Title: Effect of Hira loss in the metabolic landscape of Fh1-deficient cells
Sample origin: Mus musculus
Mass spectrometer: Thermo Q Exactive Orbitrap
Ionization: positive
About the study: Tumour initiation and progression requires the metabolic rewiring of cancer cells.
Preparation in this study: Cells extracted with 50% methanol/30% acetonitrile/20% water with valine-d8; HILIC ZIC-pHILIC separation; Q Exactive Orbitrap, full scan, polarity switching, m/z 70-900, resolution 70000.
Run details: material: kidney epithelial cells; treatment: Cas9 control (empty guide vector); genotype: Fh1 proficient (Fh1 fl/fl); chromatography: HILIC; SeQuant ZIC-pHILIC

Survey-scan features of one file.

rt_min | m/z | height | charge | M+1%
9.54 | 402.143 | 8.6e5 | - | -
9.54 | 156.083 | 8.5e5 | - | -
9.54 | 156.082 | 7.3e5 | - | -
9.54 | 344.034 | 5.6e5 | - | -
9.54 | 228.123 | 4.4e5 | - | -
9.54 | 161.092 | 4.0e5 | - | -
9.54 | 99.055 | 3.8e5 | - | -
9.54 | 126.055 | 3.6e5 | - | -
9.54 | 438.178 | 3.5e5 | - | -
9.54 | 136.062 | 3.3e5 | - | -
9.54 | 146.081 | 3.1e5 | - | -
9.54 | 128.082 | 2.8e5 | - | -
9.54 | 447.690 | 2.8e5 | - | -
9.54 | 232.118 | 2.8e5 | - | -
9.54 | 188.958 | 2.7e5 | - | -
9.54 | 198.113 | 2.6e5 | - | -
9.54 | 144.065 | 2.6e5 | - | -
9.54 | 72.081 | 2.5e5 | - | -
9.54 | 246.133 | 2.5e5 | - | -
9.54 | 275.258 | 2.5e5 | - | -
9.54 | 211.108 | 2.5e5 | - | -
9.54 | 127.086 | 2.4e5 | - | -
9.54 | 191.128 | 2.3e5 | - | -
9.56 | 144.982 | 2.6e6 | - | -
9.56 | 349.117 | 1.7e6 | 1 | 19
9.56 | 157.074 | 1.6e6 | - | -
9.56 | 212.108 | 1.3e6 | - | -
9.56 | 257.149 | 1.2e6 | - | -
9.56 | 207.124 | 9.5e5 | - | -
9.56 | 74.060 | 8.9e5 | - | -
9.56 | 156.070 | 8.3e5 | - | -
9.56 | 178.059 | 7.5e5 | - | -
9.56 | 149.023 | 6.7e5 | - | -
9.56 | 231.133 | 6.3e5 | - | -
9.56 | 369.159 | 4.8e5 | - | -
9.56 | 225.134 | 4.4e5 | - | -
9.56 | 353.207 | 4.0e5 | - | -
9.56 | 126.102 | 4.0e5 | - | -
9.56 | 212.115 | 4.0e5 | - | -
9.56 | 186.221 | 3.9e5 | - | -
